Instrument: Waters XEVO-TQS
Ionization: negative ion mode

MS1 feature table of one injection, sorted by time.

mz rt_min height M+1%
297.626 11.26 2.5e6 -
118.881 11.26 2.4e6 -
421.047 11.26 2.1e6 -
326.946 11.31 3.3e6 -
227.206 11.31 2.8e6 -
266.833 11.31 2.2e6 -
452.158 11.31 2.1e6 -
160.944 11.31 2.1e6 -
76.881 11.31 2.0e6 -
421.240 11.31 1.9e6 -
268.690 11.31 1.8e6 -
172.852 11.31 1.7e6 -
326.177 11.35 7.3e6 -
297.754 11.35 3.0e6 -
327.266 11.35 2.9e6 -
146.795 11.35 2.0e6 -
452.414 11.35 2.0e6 -
158.832 11.35 1.9e6 -
327.010 11.39 3.7e6 -
256.655 11.39 3.1e6 -
227.014 11.39 2.3e6 -
298.202 11.39 2.1e6 -
285.335 11.39 2.0e6 -
213.057 11.39 2.0e6 -
312.478 11.44 4.0e6 -
269.138 11.44 3.5e6 -
268.818 11.44 3.4e6 -
281.045 11.44 2.7e6 -
326.754 11.44 2.7e6 -
313.374 11.44 2.4e6 -
156.719 11.44 1.6e6 -
478.659 11.48 6.8e6 -
340.517 11.48 3.9e6 -
451.582 11.48 2.7e6 -
179.767 11.48 2.1e6 -
420.983 11.48 2.0e6 -
452.478 11.48 1.7e6 -
253.454 11.48 1.5e6 -
324.449 11.53 4.4e6 -
326.626 11.53 3.6e6 -
